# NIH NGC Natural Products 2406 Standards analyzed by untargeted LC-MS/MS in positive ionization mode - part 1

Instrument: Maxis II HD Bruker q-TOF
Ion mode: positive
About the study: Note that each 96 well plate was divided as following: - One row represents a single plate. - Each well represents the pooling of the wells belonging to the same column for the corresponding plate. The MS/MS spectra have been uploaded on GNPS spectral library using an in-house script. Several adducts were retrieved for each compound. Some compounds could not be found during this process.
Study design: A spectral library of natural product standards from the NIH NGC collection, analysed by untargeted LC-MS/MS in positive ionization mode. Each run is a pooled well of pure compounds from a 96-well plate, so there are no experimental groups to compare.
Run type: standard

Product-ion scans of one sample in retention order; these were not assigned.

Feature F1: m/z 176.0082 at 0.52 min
77.9862=7 | 79.0244=5 | 86.0021=56 | 86.9920=16 | 88.8768=5 | 95.0093=100 | 96.0010=22 | 100.9796=5 | 104.0131=66 | 107.0015=16 | 108.9931=5 | 109.9849=3 | 116.0057=17 | 117.0025=5 | 120.9403=5 | 120.9629=4 | 125.0101=22 | 138.9962=4 | 146.0049=11 | 171.0015=4

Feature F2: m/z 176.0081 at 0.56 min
72.9880=4 | 86.0008=27 | 86.9912=12 | 95.0088=100 | 96.0008=9 | 97.9930=6 | 104.0149=19 | 107.9911=5 | 108.9953=4 | 116.0036=54 | 117.0042=4 | 118.9935=5 | 119.9986=3 | 125.0097=9 | 126.0065=6 | 129.0042=5 | 136.9570=6 | 146.0061=23

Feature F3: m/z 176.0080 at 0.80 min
76.9875=6 | 86.0019=47 | 87.9302=4 | 87.9949=7 | 95.0089=100 | 95.9978=8 | 102.9492=5 | 104.0140=57 | 104.8593=2 | 116.0046=18 | 116.9941=8 | 125.0073=6 | 138.0018=4

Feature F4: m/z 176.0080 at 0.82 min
76.9958=13 | 78.0289=5 | 86.0036=40 | 86.0681=4 | 86.9930=5 | 87.9274=3 | 94.9785=3 | 95.0080=100 | 95.9984=4 | 97.9946=8 | 102.9551=5 | 103.0711=3 | 104.0134=33 | 106.9989=6 | 107.9867=5 | 116.0043=45 | 116.9930=3 | 125.0058=3 | 134.0166=3 | 160.0342=3

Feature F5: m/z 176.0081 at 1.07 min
76.9975=23 | 86.0026=14 | 86.9913=16 | 95.0095=100 | 95.0761=3 | 96.0014=8 | 96.0126=9 | 98.9930=5 | 103.9945=4 | 104.0132=32 | 105.0110=6 | 107.9887=4 | 108.0094=5 | 111.0146=3 | 116.0071=22 | 125.0146=6 | 146.0060=7

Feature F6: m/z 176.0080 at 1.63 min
72.9903=12 | 76.9992=21 | 77.9872=19 | 86.0032=19 | 86.0885=3 | 86.9921=9 | 95.0086=100 | 95.9918=9 | 102.9514=3 | 104.0118=56 | 107.0051=10 | 108.0102=7 | 116.0061=47 | 116.9907=5 | 119.9165=5 | 125.0107=12 | 146.0082=16

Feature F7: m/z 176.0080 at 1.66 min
71.0055=6 | 76.9989=6 | 79.0211=4 | 86.0019=41 | 87.0019=7 | 92.9864=4 | 94.9539=3 | 95.0102=100 | 95.9958=12 | 97.0050=4 | 97.9950=11 | 102.0177=7 | 102.9517=3 | 104.0140=66 | 107.0460=3 | 108.9938=7 | 116.0040=48 | 116.1228=4 | 118.0007=13 | 118.8832=3 | 125.0094=15 | 126.0111=4 | 137.0038=4 | 146.0029=6

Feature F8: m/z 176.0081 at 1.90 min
69.9841=5 | 76.9989=17 | 77.9859=4 | 85.8747=4 | 85.9797=5 | 86.0042=58 | 86.9761=4 | 87.0016=6 | 87.9087=3 | 87.9958=5 | 95.0094=100 | 95.9994=4 | 97.0066=4 | 97.9955=8 | 100.9795=5 | 104.0138=61 | 107.9889=4 | 109.9848=5 | 113.0207=5 | 116.0069=13 | 118.0042=6 | 119.0001=4 | 120.0566=4 | 120.9613=5 | 121.0208=4 | 125.0098=15 | 146.0047=11 | 151.9543=4

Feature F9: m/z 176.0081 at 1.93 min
73.9916=4 | 76.9971=5 | 78.0146=3 | 79.0233=5 | 85.9870=8 | 86.0030=41 | 86.1137=4 | 86.9912=5 | 87.9282=3 | 95.0089=100 | 95.9993=5 | 104.0124=18 | 105.0126=4 | 107.0015=14 | 116.0056=37 | 117.9968=2 | 118.9942=3 | 125.0114=19 | 137.0013=10 | 152.9950=3 | 173.9095=4

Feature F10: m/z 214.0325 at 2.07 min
76.9968=3 | 81.9993=9 | 86.0039=48 | 86.9871=8 | 94.8882=2 | 95.0086=100 | 95.9966=12 | 104.0130=25 | 106.9991=13 | 116.0058=19 | 116.9960=7 | 118.0029=7 | 118.9533=6 | 118.9958=6 | 125.0104=9 | 146.0074=19 | 155.0601=6

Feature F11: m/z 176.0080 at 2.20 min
76.9995=9 | 78.0146=4 | 78.9964=4 | 86.0028=34 | 86.9916=4 | 90.0012=4 | 95.0090=100 | 95.0971=3 | 95.9985=8 | 99.0067=3 | 104.0137=33 | 107.9966=5 | 109.9848=4 | 116.0053=46 | 120.9944=4 | 125.0106=18 | 136.9860=3 | 137.1615=4 | 146.0073=24

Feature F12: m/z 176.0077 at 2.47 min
71.0078=2 | 76.9976=9 | 77.9869=5 | 78.0178=2 | 85.9333=4 | 85.9876=3 | 86.0035=13 | 86.9931=12 | 95.0101=100 | 95.9477=2 | 96.0008=12 | 97.9945=6 | 98.0159=2 | 104.0139=29 | 107.0030=8 | 109.0022=4 | 109.9859=6 | 116.0062=31 | 117.9945=3 | 136.9982=7 | 138.9664=3 | 146.0091=9 | 160.0427=2

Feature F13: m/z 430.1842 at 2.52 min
159.0463=5 | 163.0430=4 | 193.0516=13 | 221.0524=4 | 223.0632=18 | 262.0610=10 | 266.0938=6 | 267.1013=5 | 277.0841=7 | 279.0649=4 | 291.0687=5 | 292.0741=6 | 294.0874=5 | 295.0647=7 | 297.0731=7 | 302.0573=6 | 304.0747=8 | 305.0825=6 | 309.1195=4 | 320.0707=22 | 321.0727=5 | 322.0833=6 | 323.0940=5 | 325.1033=9 | 335.0945=21 | 353.1012=22 | 398.1635=16 | 430.1868=100

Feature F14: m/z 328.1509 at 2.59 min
107.0749=13 | 135.0762=7 | 139.0508=8 | 160.0254=6 | 176.9941=8 | 200.0500=16 | 215.0704=6 | 231.1353=8 | 328.1502=100

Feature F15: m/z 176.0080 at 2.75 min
76.9983=5 | 77.9868=12 | 78.0013=6 | 86.0040=63 | 86.0909=4 | 86.9933=6 | 87.9555=2 | 88.0010=6 | 88.9381=3 | 95.0092=100 | 95.0396=7 | 96.0016=12 | 96.9980=3 | 102.9526=4 | 104.0138=48 | 107.9863=12 | 116.0074=50 | 120.9618=3 | 125.0108=7 | 126.0096=11 | 146.0080=11 | 147.0031=4

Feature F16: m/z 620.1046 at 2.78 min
168.0044=2 | 286.0477=46 | 287.0535=7 | 301.0715=100 | 302.0736=16 | 303.0772=2 | 339.0241=2 | 342.0115=2 | 357.0251=4 | 360.0188=5 | 375.0401=12 | 376.0447=2 | 378.0287=20 | 379.0312=4 | 393.0512=23 | 394.0526=4

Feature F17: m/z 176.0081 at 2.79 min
72.9911=4 | 76.9969=5 | 77.9858=10 | 78.9946=7 | 81.9963=5 | 86.0031=47 | 86.9945=5 | 89.9983=4 | 95.0096=100 | 95.1268=3 | 95.9992=10 | 104.0139=47 | 105.0078=3 | 107.0003=20 | 116.0059=24 | 118.9437=4 | 119.9992=4 | 125.0116=25 | 146.0096=14 | 156.9838=2

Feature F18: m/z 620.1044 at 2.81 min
142.0501=9 | 199.0098=5 | 230.0709=7 | 240.0426=7 | 241.0554=10 | 247.0876=6 | 259.9709=6 | 285.9941=6 | 286.0214=8 | 286.0478=27 | 287.0495=11 | 301.0716=100 | 302.0756=13 | 303.0862=6 | 309.9637=6 | 323.9989=5 | 342.0210=12 | 343.0120=7 | 357.1105=6 | 359.0369=6 | 360.0322=11 | 375.0425=11 | 378.0314=6 | 393.0486=34 | 393.1057=7 | 396.0229=7 | 553.1434=5 | 558.0535=6

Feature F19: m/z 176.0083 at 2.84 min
76.9970=10 | 77.9892=10 | 86.0028=37 | 86.9926=14 | 95.0091=100 | 96.0074=17 | 96.9954=2 | 104.0145=27 | 107.0012=6 | 109.9923=3 | 116.0059=28 | 125.0120=8 | 146.0078=7

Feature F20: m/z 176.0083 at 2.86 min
76.9974=2 | 86.0015=23 | 86.9928=8 | 94.9883=3 | 95.0102=100 | 95.9966=4 | 97.9992=3 | 104.0139=27 | 106.9975=3 | 116.0059=16 | 146.0083=16

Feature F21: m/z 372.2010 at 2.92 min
81.0683=3 | 99.0819=3 | 113.0660=3 | 119.0807=4 | 137.0604=79 | 138.0618=9 | 143.0685=3 | 147.0793=3 | 147.1169=4 | 149.0642=3 | 175.0726=8 | 181.0480=4 | 189.0901=7 | 193.1241=11 | 203.1068=14 | 204.1122=4 | 207.1008=5 | 208.1070=4 | 221.1167=30 | 222.1195=4 | 231.1061=4 | 235.1371=3 | 249.1127=11 | 254.2401=4 | 263.1277=20 | 281.1385=100 | 337.1664=15 | 338.1649=5

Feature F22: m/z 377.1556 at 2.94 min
140.0683=3 | 201.0889=3 | 218.1179=2 | 241.0472=2 | 257.1175=4 | 259.0845=2 | 290.1765=3 | 291.0854=32 | 305.0401=3 | 318.1467=3 | 354.4190=2 | 359.1083=3 | 359.1486=8 | 359.9386=3 | 377.1594=100

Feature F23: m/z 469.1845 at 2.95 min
105.0390=6 | 106.0717=3 | 118.0661=4 | 135.0794=4 | 138.0271=5 | 161.0924=4 | 173.0657=7 | 177.0828=3 | 187.0416=5 | 193.0866=3 | 195.0988=30 | 203.1105=5 | 210.0954=5 | 215.1056=4 | 227.0776=4 | 229.0821=12 | 231.2059=3 | 245.1226=3 | 257.0844=7 | 260.0620=4 | 274.1029=3 | 292.9451=6 | 301.1177=5 | 304.0789=4 | 327.1436=4 | 332.1009=5 | 433.1813=4 | 469.1850=100

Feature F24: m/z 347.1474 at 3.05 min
85.0288=27 | 107.0867=18 | 113.0628=23 | 117.0712=21 | 125.0574=16 | 139.0402=22 | 156.0898=26 | 159.0821=18 | 167.0632=36 | 179.0854=16 | 195.1019=18 | 199.0782=24 | 200.0814=26 | 203.0380=19 | 205.9765=19 | 214.0521=23 | 215.0719=20 | 227.2321=18 | 257.0794=17 | 258.0889=25 | 260.0261=16 | 270.0722=23 | 272.0905=55 | 283.1345=21 | 288.9341=17 | 289.0754=100 | 290.0746=17 | 319.1559=29

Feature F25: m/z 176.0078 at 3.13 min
73.9808=2 | 76.9950=10 | 77.9893=8 | 83.9592=2 | 86.0025=42 | 86.0524=4 | 86.9944=10 | 87.1058=3 | 95.0097=100 | 95.9959=8 | 97.9968=3 | 104.0153=38 | 105.0089=3 | 107.0018=3 | 107.9927=4 | 108.9199=4 | 108.9922=6 | 109.9849=2 | 116.0060=32 | 117.0547=2 | 125.0122=6 | 146.0067=10 | 147.0075=5

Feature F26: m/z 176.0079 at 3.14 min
76.9990=22 | 77.9929=6 | 79.0200=6 | 82.0068=3 | 86.0030=29 | 86.0399=3 | 86.9934=22 | 95.0095=100 | 97.0052=4 | 104.0151=51 | 107.0038=10 | 108.0204=4 | 109.0275=3 | 109.9903=8 | 116.0063=58 | 118.9902=3 | 125.0113=12 | 146.0087=20

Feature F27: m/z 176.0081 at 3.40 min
77.9880=5 | 79.9086=2 | 85.9779=4 | 86.0041=38 | 86.0851=2 | 86.9958=18 | 95.0083=100 | 95.9987=5 | 104.0139=21 | 107.9921=3 | 115.9901=5 | 116.0059=10 | 116.9960=5 | 118.9950=3 | 146.0064=9 | 152.9925=2

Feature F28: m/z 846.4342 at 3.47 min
85.0298=2 | 99.0464=3 | 107.0842=13 | 111.0447=3 | 119.0855=100 | 129.0539=7 | 133.0662=4 | 135.0804=53 | 136.0839=4 | 147.0650=3 | 281.1438=12 | 415.2115=63 | 416.2162=15 | 417.2240=3 | 432.2351=3

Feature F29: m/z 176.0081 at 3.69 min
77.9867=12 | 86.0042=57 | 86.0911=6 | 87.0013=27 | 91.9785=9 | 94.9733=4 | 95.0094=100 | 95.0341=5 | 104.0153=47 | 108.0005=11 | 108.9991=12 | 109.9846=14 | 116.0060=90 | 116.1548=11 | 116.9944=11 | 118.9461=7 | 120.0021=8 | 125.0095=24 | 147.0107=6 | 156.9798=5

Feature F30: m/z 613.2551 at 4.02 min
131.0499=11 | 149.0243=2 | 161.0245=7 | 203.0708=77 | 204.0750=7 | 307.1349=100 | 308.1382=15

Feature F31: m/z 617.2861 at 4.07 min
117.0329=4 | 121.0419=4 | 131.0477=35 | 137.0291=7 | 149.1341=6 | 163.0385=9 | 164.0441=4 | 165.8481=5 | 167.0739=3 | 186.0634=3 | 195.0835=5 | 199.0753=3 | 203.0695=11 | 223.0758=4 | 226.0587=5 | 241.0852=100 | 242.0910=8 | 243.0987=8 | 297.8536=4 | 299.2053=3 | 307.1444=7 | 308.1411=2 | 309.1044=4 | 309.1536=12 | 347.1670=3 | 378.1740=4 | 400.2615=3 | 539.2921=3

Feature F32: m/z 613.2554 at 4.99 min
103.0544=5 | 105.0317=2 | 131.0487=48 | 132.0551=7 | 143.0477=4 | 147.0808=5 | 149.0233=4 | 157.0643=3 | 161.0575=3 | 163.0400=3 | 193.1021=8 | 203.0704=100 | 204.0748=8 | 221.0979=5 | 265.1169=2 | 289.1347=2 | 299.1112=3 | 305.1136=4 | 307.1346=45 | 308.1359=8 | 395.1686=6 | 411.1931=3 | 437.1754=27 | 438.1804=7 | 439.1989=4 | 613.2613=10

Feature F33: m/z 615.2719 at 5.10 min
105.0334=2 | 115.0538=14 | 116.0575=7 | 129.0708=3 | 131.0529=14 | 143.0476=27 | 144.0539=3 | 149.0229=2 | 161.0268=4 | 178.0746=3 | 193.1025=27 | 194.1070=5 | 203.0329=5 | 203.0713=100 | 205.0807=4 | 213.0993=3 | 219.1037=8 | 221.0590=2 | 221.0966=25 | 222.0799=3 | 222.0995=3 | 267.0810=2 | 307.1348=14 | 308.1408=3 | 411.2005=12 | 439.1920=46 | 440.2019=7 | 571.4333=2

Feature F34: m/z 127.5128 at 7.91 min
69.9346=29 | 70.9395=10 | 71.9288=100 | 77.9887=13 | 86.0048=11 | 86.9917=42 | 90.9474=27 | 95.9987=26 | 99.9342=22 | 107.9588=7 | 110.9589=8 | 112.9561=18 | 117.9454=6 | 118.9475=7 | 120.9576=4 | 125.9648=7

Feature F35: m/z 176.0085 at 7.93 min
76.9996=6 | 77.9884=3 | 86.0032=38 | 86.9929=7 | 87.9977=2 | 94.9667=2 | 95.0094=100 | 95.9980=16 | 102.9536=3 | 104.0143=43 | 106.9997=10 | 116.0059=48 | 125.0120=15 | 137.0017=5 | 146.0071=16

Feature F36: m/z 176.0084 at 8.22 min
75.9467=4 | 76.9969=18 | 77.9865=3 | 86.0035=28 | 86.9977=8 | 95.0092=100 | 95.1249=3 | 95.9974=16 | 104.0144=18 | 107.0102=3 | 109.9946=3 | 110.9844=3 | 116.0056=35 | 116.9845=3 | 120.9552=2 | 125.0096=3 | 137.0029=7 | 138.9737=5 | 146.0066=19

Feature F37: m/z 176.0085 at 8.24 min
69.9888=3 | 76.9978=4 | 77.9898=16 | 86.0037=48 | 95.0086=100 | 96.0116=9 | 97.9959=4 | 104.0146=19 | 105.0119=4 | 106.9999=4 | 116.0067=47 | 125.0104=14 | 137.0026=10 | 146.0079=8

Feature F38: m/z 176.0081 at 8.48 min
72.9863=4 | 76.9968=8 | 80.9958=6 | 85.9370=4 | 86.0055=31 | 95.0090=100 | 95.0317=4 | 96.0116=4 | 104.0124=39 | 113.0111=3 | 116.0058=47 | 116.9957=8 | 125.0105=6 | 134.9778=3 | 146.0023=16 | 151.0710=5
